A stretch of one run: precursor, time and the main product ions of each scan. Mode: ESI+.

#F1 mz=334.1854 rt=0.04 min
317.1911 100
316.1951 45
299.2297 22
204.2322 21
169.1989 24
167.1628 14
157.0664 24
123.1381 18
115.1559 25
112.9928 24
111.1230 14
109.0524 15
99.1366 19
97.0862 40

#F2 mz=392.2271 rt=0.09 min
375.2083 100
374.1693 52
357.1708 34
332.1740 7
329.1936 11
262.2054 10
157.1046 20
127.0079 10
123.0744 9
115.1374 14
113.0688 23
111.1182 10
99.0550 26
97.1217 18

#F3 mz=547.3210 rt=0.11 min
530.3964 50
529.5374 100
528.7372 26
512.3166 36
511.4128 16
503.4814 13
502.7669 12
489.2694 22
487.2422 32
459.2254 28
449.0313 12
417.2133 46
371.2382 11
359.3504 12

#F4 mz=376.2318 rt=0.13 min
359.2080 100
358.3463 17
341.1677 34
301.2304 5
298.9895 6
169.0768 6
157.0631 50
141.1444 6
123.0773 5
115.1229 5
113.1367 9
109.1049 5
99.0276 29
97.0532 10

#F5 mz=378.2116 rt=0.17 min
361.1918 100
360.2275 50
343.2141 19
318.1969 14
248.1054 48
157.0906 46
141.1817 26
123.1509 24
115.0529 49
113.0723 36
101.0691 26
99.0395 52
97.1275 40
95.1021 17

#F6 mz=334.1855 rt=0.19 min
317.1602 100
316.2128 48
299.1541 15
215.1422 9
204.0152 9
171.0804 19
169.1261 24
167.0471 18
157.1324 19
115.0827 20
113.1302 19
109.0356 10
101.0526 34
97.0835 28

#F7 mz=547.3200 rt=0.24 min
530.3083 72
529.4478 100
528.7195 37
512.3123 43
503.4175 18
489.2266 18
487.3469 30
459.2957 18
449.1717 21
427.1824 13
417.1953 46
415.2173 16
361.1675 12
357.1872 14

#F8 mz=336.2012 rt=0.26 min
319.1863 48
318.2114 100
301.2703 8
300.2871 12
290.2437 9
278.2537 9
276.2214 15
272.9870 7
248.2998 9
222.1752 8
164.2050 8
115.1327 15
99.1369 8
97.1042 9

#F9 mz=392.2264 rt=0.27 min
375.1840 100
374.2789 72
357.1811 37
341.2306 13
332.2580 12
329.2741 11
157.0479 28
125.1181 10
123.0789 13
115.0279 14
113.0177 28
111.0533 13
99.0468 28
97.0357 18

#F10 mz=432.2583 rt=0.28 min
416.2018 100
415.2130 51
398.2665 13
389.0997 8
387.3315 9
375.1788 9
373.3124 8
355.2718 5
322.8705 6
320.9081 9
313.2594 7
303.1546 9
123.0651 8
99.0226 5

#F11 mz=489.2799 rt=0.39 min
489.2734 100
480.7575 66
477.8913 8
472.1700 64
471.1395 58
454.2038 16
453.3430 8
445.1413 9
443.4066 9
431.2532 13
429.2819 10
412.2546 8
401.1647 11
359.1870 24

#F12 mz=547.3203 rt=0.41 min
538.7313 15
530.3815 61
529.5363 100
528.7382 23
512.4254 28
503.4534 18
489.3664 17
487.2631 20
471.3488 17
459.2720 22
449.2358 19
417.2975 58
359.1980 18
327.1736 15

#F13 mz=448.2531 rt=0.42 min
431.1837 100
430.1195 25
413.1870 24
371.1882 13
318.2255 30
169.0250 23
156.9907 14
141.0532 9
123.0349 10
115.0563 15
113.0059 12
109.0728 13
99.0191 13
97.0595 13

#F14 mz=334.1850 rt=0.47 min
317.1202 100
316.1905 47
299.2343 24
215.2293 9
204.2414 9
171.0926 25
169.1339 27
167.1255 12
157.0924 23
149.1747 21
115.0527 27
113.0399 25
111.0261 10
99.0701 20

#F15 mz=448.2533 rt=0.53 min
431.1739 100
430.3817 25
413.0651 25
371.1931 10
318.1896 27
204.0300 10
187.0496 9
169.0907 28
123.0046 12
115.0363 14
113.0604 12
109.0605 13
99.0406 13
97.0615 12

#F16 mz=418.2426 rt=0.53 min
378.6851 62
371.7078 49
331.1879 51
298.7173 57
275.1275 57
224.9508 56
123.0422 55
121.1019 66
113.0597 100
97.0641 70
95.9221 54

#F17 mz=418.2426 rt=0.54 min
402.2003 61
401.2342 100
384.2838 12
383.3484 17
375.3098 12
373.2442 10
361.3026 15
359.2380 16
331.1627 12
319.2195 9
289.2477 9
275.1532 13
265.1279 10
157.1306 9

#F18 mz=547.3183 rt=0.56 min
538.7043 11
530.2178 59
529.1587 100
512.3370 22
511.4297 10
503.3518 17
489.3752 19
487.1717 27
471.3326 14
459.2939 17
417.2441 45
359.2895 13
343.2697 9
269.1833 11

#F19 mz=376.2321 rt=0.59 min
376.2285 21
359.1757 100
358.3712 19
341.1541 32
316.1535 5
313.2221 6
299.1653 9
169.0593 9
157.0553 52
141.1231 6
115.1291 7
113.0564 7
111.0768 7
97.0689 11

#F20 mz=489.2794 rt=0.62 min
481.3895 11
480.7545 59
472.3038 85
471.1687 100
454.3096 19
453.2850 9
431.3495 9
429.3463 14
427.3420 8
426.2496 8
391.1224 10
359.3199 12
357.1484 11
283.2188 10

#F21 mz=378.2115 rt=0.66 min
361.1264 89
360.3081 100
343.1654 27
248.2083 59
157.1479 54
155.0507 25
141.0278 52
123.0775 31
115.1335 66
113.1252 46
111.0787 24
101.1256 25
99.0275 73
97.1217 62

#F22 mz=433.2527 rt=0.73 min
416.2401 100
415.2372 71
398.1867 13
397.3523 12
389.3176 8
387.3607 12
373.3870 13
345.2080 8
323.0750 6
320.9702 11
319.2650 6
171.1066 5
138.8923 6
123.1295 8

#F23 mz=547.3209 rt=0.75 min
530.2100 60
529.1818 100
512.4174 20
511.6534 10
503.3973 14
501.3859 13
489.3665 24
487.2505 24
473.0489 12
470.3470 14
459.3534 9
449.1320 16
417.2622 43
357.1922 11

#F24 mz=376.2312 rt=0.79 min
359.1957 100
358.3296 18
341.1452 39
301.0426 6
299.0957 8
169.0580 8
157.1114 46
141.1089 7
123.0495 8
115.0890 9
113.0196 10
111.1319 8
99.0341 32
97.1263 10

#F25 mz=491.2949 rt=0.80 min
491.2939 100
475.2314 56
474.2442 51
457.2539 23
456.3419 8
432.2297 20
404.2530 7
362.2390 30
157.0670 10
141.1695 11
131.0125 8
123.0946 11
115.1384 7
113.1408 13

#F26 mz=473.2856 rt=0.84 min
456.1986 88
455.1313 100
438.3336 18
437.2609 15
415.3241 17
413.2792 16
399.2814 16
385.1960 16
353.2324 15
343.2113 31
341.3276 17
283.1700 13
255.2049 18
123.0645 14

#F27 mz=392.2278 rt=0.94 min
392.2331 62
375.1748 100
374.2914 58
357.1942 33
341.2180 10
332.3804 12
329.0396 10
262.1068 10
157.1464 19
126.8936 10
115.0789 10
113.0368 23
111.0682 11
99.0510 21

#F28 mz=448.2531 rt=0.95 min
431.2630 100
430.4601 27
413.2489 29
371.2105 10
318.1533 39
204.0827 8
169.0635 30
157.0363 15
141.1303 9
115.0987 13
111.1257 9
109.0427 9
99.0390 12
97.0658 12

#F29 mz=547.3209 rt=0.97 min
536.1743 12
530.2349 81
529.3333 100
528.6507 33
512.3715 22
503.3700 12
489.2899 23
487.4037 24
470.1877 14
459.2502 18
427.2139 13
417.3282 49
357.2596 12
343.2651 13

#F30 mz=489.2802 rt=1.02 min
489.2772 100
480.8476 36
472.2707 51
471.2330 56
454.3604 12
445.3061 5
431.2847 9
429.3315 13
401.2244 8
369.3223 7
359.1166 12
317.1792 5
283.1978 5
195.1512 5

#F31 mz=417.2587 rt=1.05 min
401.2006 100
400.2268 20
383.1091 29
373.2312 6
358.1375 6
355.2294 8
341.1626 15
169.1011 5
157.1083 10
137.0695 5
123.0552 6
113.0603 5
111.0988 5
99.0450 9

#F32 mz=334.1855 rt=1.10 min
317.1695 100
316.3375 62
299.1832 22
171.1273 33
169.0481 44
167.1006 16
157.1112 26
141.1770 18
123.0745 17
115.1119 34
113.0185 25
109.0859 17
101.1190 32
99.0661 27

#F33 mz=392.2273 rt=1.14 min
375.2448 100
374.2239 57
357.1372 35
332.2653 11
329.2071 12
171.0221 10
157.1536 19
123.1376 14
115.1430 11
113.1211 23
111.1178 11
101.0826 12
99.0648 29
97.0532 13

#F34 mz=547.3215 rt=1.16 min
530.3275 60
529.3503 100
528.6036 22
512.3987 29
503.2814 16
501.4527 13
489.3552 24
487.3350 33
473.2229 12
459.1664 24
449.1431 16
447.3248 12
427.1826 11
417.3196 48

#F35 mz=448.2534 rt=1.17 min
431.2573 100
430.4469 33
413.2122 32
385.2317 11
371.2245 11
318.2030 37
204.1913 14
169.1221 26
157.0948 16
123.1410 17
115.0498 17
113.0719 16
99.0264 14
97.0783 14

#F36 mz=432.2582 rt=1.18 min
415.2248 100
414.0583 10
397.1661 11
381.2540 4
355.2240 5
302.1598 5
227.1516 3
171.1504 3
157.0307 4
127.0630 3
123.0403 4
113.0767 5
99.0987 4
97.1323 4

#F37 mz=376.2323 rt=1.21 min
359.2115 100
358.3804 21
341.1234 40
299.1385 9
171.1752 5
169.1784 6
157.0937 52
155.1425 5
123.1068 7
115.1548 6
113.1380 10
111.0470 7
99.0843 31
97.1233 12

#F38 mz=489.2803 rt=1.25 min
480.8340 80
472.2499 100
471.1407 61
454.2398 14
453.2603 10
431.2435 10
429.2962 15
412.2957 10
401.2523 14
391.1402 11
369.2275 11
359.2930 19
329.2415 8
255.1519 10

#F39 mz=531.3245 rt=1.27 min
514.2108 100
513.1680 83
496.3017 37
473.3503 23
471.1103 19
457.2422 23
443.2805 21
411.1952 21
401.2679 38
399.1804 18
341.1844 15
327.2457 13
253.0238 16
197.1419 12

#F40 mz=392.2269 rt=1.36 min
375.1311 100
374.2477 53
357.0073 38
341.2924 15
329.2699 9
157.0669 26
141.1748 7
127.1535 7
123.1504 13
115.0811 14
113.1165 26
111.0840 8
99.0705 23
97.0403 17

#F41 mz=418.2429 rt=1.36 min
383.2864 58
375.2043 59
359.1772 81
330.9448 58
187.0323 49
179.1443 62
173.7902 50
166.1517 49
153.0742 49
140.0461 53
135.0856 54
123.0798 100
123.0414 71
113.0600 64

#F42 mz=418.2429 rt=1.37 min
402.1430 75
401.2272 100
384.2430 15
383.2231 11
375.2050 11
373.2877 23
363.1499 9
361.1632 14
359.1775 21
305.2308 9
249.0453 9
193.1403 8
123.0152 9
99.1370 8

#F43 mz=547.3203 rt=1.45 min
547.3128 100
530.3173 42
529.3491 57
528.5644 19
512.2990 21
503.2624 9
489.3401 15
487.3096 17
485.2947 8
459.2356 13
417.2783 30
415.2559 11
313.2319 9
303.1571 11

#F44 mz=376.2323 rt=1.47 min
359.1893 100
341.1657 42
331.1493 7
316.2764 5
299.1414 6
169.0762 9
157.0288 56
141.1494 5
123.0702 9
115.0238 8
113.0783 10
111.0300 7
99.0360 39
97.0538 14

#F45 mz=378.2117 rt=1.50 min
361.1909 70
360.2919 100
343.2659 26
248.2065 60
170.9102 25
157.0233 50
141.1078 27
123.1063 39
115.1067 61
113.0592 60
111.0222 28
109.1445 18
101.1092 31
99.0826 81

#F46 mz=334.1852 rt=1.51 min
317.2142 100
316.1902 61
299.2103 29
171.1631 32
169.1821 24
167.1653 19
157.0697 35
123.1064 19
115.0671 30
113.1432 29
109.0667 21
101.0079 22
99.0325 22
97.1284 28

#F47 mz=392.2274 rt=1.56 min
375.1468 100
374.2885 48
357.2317 31
356.3087 9
341.1254 12
333.1420 9
329.2563 9
157.0533 22
123.1517 12
115.0400 16
113.0250 27
110.9772 11
99.0728 23
97.1064 14

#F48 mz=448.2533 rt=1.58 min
431.2343 100
430.4373 29
413.3259 28
371.3207 15
318.2482 34
204.1861 13
169.0817 28
157.0784 12
141.1448 10
123.0513 15
115.0881 18
113.0845 14
109.0694 11
99.1311 14

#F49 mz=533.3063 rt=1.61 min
524.8384 74
516.2976 54
515.2558 100
498.3471 26
497.3253 15
489.3557 16
475.1949 28
473.3421 33
445.3853 14
435.1043 12
413.2288 12
403.2859 26
329.1752 12
255.1410 14

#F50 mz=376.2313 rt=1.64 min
359.1964 100
358.3412 26
341.1797 35
301.0969 7
299.0962 9
246.1918 5
169.0974 9
157.1539 47
141.1640 5
123.0761 6
113.1122 10
111.0719 6
99.0511 36
97.0535 13

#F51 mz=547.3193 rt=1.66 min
530.3401 77
529.3512 100
528.6506 28
512.3060 37
503.4888 14
489.3149 25
487.3461 24
473.2300 12
470.2725 14
459.2974 20
449.1385 13
417.2030 57
361.2708 13
343.0849 15

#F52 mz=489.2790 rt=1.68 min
480.8846 95
472.2235 91
471.2298 100
454.2910 25
453.1595 15
445.2289 12
443.3190 20
431.2906 16
429.2137 20
427.2356 11
415.2257 11
412.2699 12
401.1818 23
359.1076 21

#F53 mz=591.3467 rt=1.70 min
591.3435 100
574.2421 20
573.2311 51
556.4385 12
547.1761 8
533.3199 18
531.3267 14
517.2740 8
515.3217 6
503.3034 8
497.3545 8
493.0547 10
461.3491 21
403.1606 6

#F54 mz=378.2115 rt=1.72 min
361.2309 100
360.3369 78
343.2985 16
315.2102 14
248.2018 32
157.1367 35
141.1074 33
137.1449 14
115.0555 43
113.1099 27
111.1376 21
101.1257 19
99.0644 51
97.1121 33

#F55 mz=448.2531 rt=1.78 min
431.3232 100
430.4344 36
413.3486 26
371.3008 13
318.2186 37
169.0772 27
157.0657 16
141.0936 13
123.1221 16
115.0736 18
113.0902 12
109.0221 12
99.1232 16
97.1064 14

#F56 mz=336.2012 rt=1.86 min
336.2006 100
319.2462 46
318.2397 62
301.1653 7
300.2800 7
285.1385 5
278.2753 7
276.1161 9
222.2523 10
123.1128 8
113.1309 4
101.1015 7
99.1112 5
97.0580 4

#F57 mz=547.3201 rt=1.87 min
530.2558 65
529.3787 100
528.6689 24
512.3188 26
511.3559 14
503.2874 16
489.3283 23
487.2473 25
473.3425 12
471.2660 14
459.3795 12
417.2616 57
415.1980 11
341.1414 11

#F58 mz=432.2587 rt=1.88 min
416.1795 100
415.1822 62
398.2331 7
397.2046 9
389.2436 8
387.3317 8
382.3080 5
375.2010 11
373.2334 10
355.0996 5
345.2578 6
333.2014 5
320.9825 6
303.2416 9

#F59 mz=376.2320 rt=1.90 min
359.1371 100
358.4147 23
341.1636 34
340.3298 6
331.1862 7
299.0478 8
171.1512 6
169.0854 8
157.0036 49
115.1192 6
113.0660 10
111.1138 7
98.9922 37
97.0636 8

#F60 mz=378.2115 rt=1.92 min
361.2608 100
360.3204 77
343.2645 27
301.1660 18
248.2350 60
231.2350 18
157.0680 48
155.0843 25
141.0741 30
115.1118 57
113.1451 58
101.1368 34
99.0707 67
97.0585 56

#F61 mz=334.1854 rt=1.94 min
317.1551 100
316.2674 59
171.0751 30
169.0840 25
167.1260 14
157.0433 19
149.0621 22
115.0735 24
113.1239 22
111.0781 15
109.1445 16
101.0308 33
99.0782 15
97.0819 31

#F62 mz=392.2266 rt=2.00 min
375.1834 100
374.2982 65
373.3759 13
357.2815 31
329.1841 10
168.9906 12
157.0945 27
127.1375 10
123.1328 10
115.1193 13
113.0481 23
111.1296 9
99.0533 23
97.0882 17

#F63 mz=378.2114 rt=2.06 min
361.2139 100
360.2985 88
343.1010 36
248.1879 29
157.0558 62
155.1565 26
141.0115 34
123.0841 35
115.0439 37
113.1339 65
111.0823 46
101.0416 33
99.1035 93
97.0802 52

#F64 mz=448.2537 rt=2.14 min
431.1840 100
430.3238 28
413.1551 35
371.1983 13
318.2265 34
187.0333 8
169.1226 26
157.0629 13
123.0642 16
115.0523 11
113.0767 12
109.0889 9
99.0805 14
97.1101 11

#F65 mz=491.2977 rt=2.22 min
475.2514 100
474.3600 84
473.4126 18
457.2411 44
432.2498 28
415.2806 15
362.1811 48
248.0887 9
157.0598 28
125.0876 12
123.0305 24
115.0953 12
113.0235 30
111.0481 16

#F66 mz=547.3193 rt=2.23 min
538.7811 10
530.3530 86
529.1925 100
512.4697 16
511.4823 13
503.3461 11
489.2576 14
487.3465 19
473.3457 11
459.3789 12
449.1629 16
443.4690 9
426.9981 11
417.3155 43

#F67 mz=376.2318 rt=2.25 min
359.1719 100
358.2613 25
341.1624 34
331.2544 6
301.1496 5
299.1329 7
169.1152 6
157.0449 50
123.0253 6
115.0827 6
113.0618 8
111.0952 6
99.0136 34
97.0600 9

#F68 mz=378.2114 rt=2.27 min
361.2053 100
360.3153 70
343.2093 25
342.2038 17
318.0892 20
248.1841 33
157.1400 52
141.0938 25
123.0431 23
115.0234 53
113.0957 39
111.0751 30
109.1245 17
99.0165 66

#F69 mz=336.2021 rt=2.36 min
319.2138 36
318.1737 100
301.2429 10
300.2037 9
294.2555 6
290.2645 7
285.3560 6
278.2574 11
222.2013 9
164.1757 6
124.1275 6
123.0915 11
113.0616 6
110.9644 6

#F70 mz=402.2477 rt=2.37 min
386.2927 76
385.2661 100
375.2786 8
368.3272 12
367.2843 16
361.3761 14
359.3415 13
357.2318 15
347.2707 8
345.2828 8
343.2199 14
329.2224 15
283.2324 12
255.2170 9

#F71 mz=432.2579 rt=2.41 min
415.2383 100
413.2561 3
397.2170 13
381.2537 5
355.1124 4
302.2923 5
171.1406 5
157.0312 5
127.0538 4
125.0512 4
123.0131 4
113.0299 4
111.1310 5
99.0441 5

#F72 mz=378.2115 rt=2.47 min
361.2656 80
360.3013 84
248.1624 34
231.1815 21
157.1562 42
142.1736 22
141.1609 42
137.1796 19
123.0900 59
115.0659 56
113.0646 44
111.0852 38
101.0592 34
99.0465 100

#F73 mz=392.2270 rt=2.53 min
375.2053 100
374.3029 58
357.1788 27
341.2467 9
171.1677 11
157.0803 30
125.1433 9
123.1150 9
115.0339 13
113.0682 20
111.0151 11
101.1351 9
99.0220 31
97.0780 18

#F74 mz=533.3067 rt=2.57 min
524.8971 100
516.3733 66
515.3786 100
498.2893 22
497.4487 24
475.1920 49
473.2116 87
457.3568 16
451.2687 14
445.2618 29
433.3524 15
419.3147 15
403.2303 62
343.3373 21

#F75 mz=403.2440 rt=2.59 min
386.2016 100
385.2456 100
384.2710 15
368.1572 9
361.2547 13
359.1896 12
345.2207 14
343.1566 37
329.1633 37
326.2068 14
321.1748 10
283.2758 27
271.1520 11
255.1308 11

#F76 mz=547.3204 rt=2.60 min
547.3217 100
530.2443 38
529.3320 46
528.5666 10
512.2662 15
511.1868 6
503.2228 9
489.3306 11
487.0966 24
485.4062 7
459.0955 13
417.2530 35
357.2171 9
303.2030 6

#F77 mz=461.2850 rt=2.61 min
444.2256 85
443.2590 100
426.2361 20
425.2405 13
417.2798 16
415.3549 12
405.1957 13
403.2646 14
402.3325 12
401.1801 31
379.0786 12
331.2387 14
329.1920 11
255.1317 21

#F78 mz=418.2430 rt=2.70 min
402.1960 64
401.2273 100
383.3121 18
375.1693 19
373.3043 19
361.3112 16
359.1842 42
337.2335 15
331.1567 20
321.1359 14
319.2843 11
289.0830 14
275.1563 17
265.2279 10

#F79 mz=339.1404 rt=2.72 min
321.1927 100
303.1687 11
293.1516 14
281.1927 12
279.0842 74
277.2006 11
267.1108 11
265.1888 15
251.0466 28
239.0849 12
235.1706 9
209.0678 29
137.0243 12
123.0375 19

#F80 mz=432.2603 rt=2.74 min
416.1977 100
415.2439 95
398.3035 11
397.2122 8
389.1557 11
387.2230 14
375.1147 12
373.1105 24
345.2878 9
333.2437 11
329.2007 9
323.0081 10
320.9736 15
303.2097 11

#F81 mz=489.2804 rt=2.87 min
480.8692 86
472.3234 97
471.2258 100
454.2021 18
453.4171 14
445.2966 13
443.3166 12
433.3330 11
431.3224 14
429.2762 25
401.1601 30
375.2212 15
359.1992 33
357.1146 14

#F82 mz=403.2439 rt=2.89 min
386.2412 75
385.2793 100
384.4340 12
375.3055 10
368.2084 10
367.3125 15
359.1825 12
357.2128 16
345.2844 10
343.2094 21
329.2169 30
283.2978 13
271.1234 23
255.1350 17

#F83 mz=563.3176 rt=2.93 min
563.3253 100
557.3286 7
546.3601 22
545.2027 57
528.3321 11
527.3211 7
519.3278 7
505.2260 14
503.1931 12
475.3054 8
449.2119 7
433.2199 19
405.1851 7
389.2034 6

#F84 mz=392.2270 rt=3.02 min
375.2910 100
374.3510 65
373.6900 16
357.0508 44
341.1026 16
329.2088 14
262.2025 13
157.1513 30
125.1245 10
115.0209 14
112.9926 31
111.0731 13
98.9973 21
97.0357 24

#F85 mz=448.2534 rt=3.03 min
431.2093 100
430.2649 26
413.2154 31
381.1729 9
371.2055 13
318.1919 39
169.1969 22
157.0379 9
123.0726 13
115.0311 15
113.0497 15
109.0518 10
99.0150 16
97.0863 13

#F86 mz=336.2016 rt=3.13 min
319.1092 42
318.1722 100
301.2343 9
300.3062 9
290.3293 12
278.3104 9
276.1319 16
248.2128 10
222.2495 8
122.8866 9
115.1349 12
113.0911 9
99.0623 7
97.0861 9

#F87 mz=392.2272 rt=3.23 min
375.1737 100
374.2762 56
357.1871 32
356.2916 9
341.1592 9
329.2842 12
157.0887 23
115.0764 10
113.0302 22
111.1286 9
101.1244 8
99.0660 28
97.0785 14
95.0988 9

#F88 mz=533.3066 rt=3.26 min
533.3143 100
524.8734 52
516.3198 38
515.2886 47
514.3039 6
498.3391 12
497.2256 6
487.4722 7
475.4105 15
473.2554 24
445.1886 16
435.1911 8
403.2064 19
311.1498 6

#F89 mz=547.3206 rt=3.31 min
547.3200 100
538.7220 11
530.3101 52
529.3726 44
528.7352 25
512.2733 24
511.5031 10
503.4529 12
501.4701 13
489.3339 11
487.2599 23
473.3517 12
449.1234 9
417.2821 31

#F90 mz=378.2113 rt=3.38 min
361.1726 91
360.1755 100
343.1650 32
248.0374 38
157.0409 57
141.1270 26
137.1660 26
123.1152 56
115.1166 80
113.1300 42
111.1033 35
101.0487 43
99.0590 85
97.0777 60

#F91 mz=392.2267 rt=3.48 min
375.1806 100
374.2980 56
373.2814 10
357.2778 33
341.2194 8
332.1583 10
329.2832 8
262.1861 9
157.0219 24
123.1223 11
115.1283 10
113.0587 22
99.1133 20
97.0744 14

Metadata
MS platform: LTQ Velos ETD
Method: LC-MS/MS lipidomics positive mode
Run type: blank
Study: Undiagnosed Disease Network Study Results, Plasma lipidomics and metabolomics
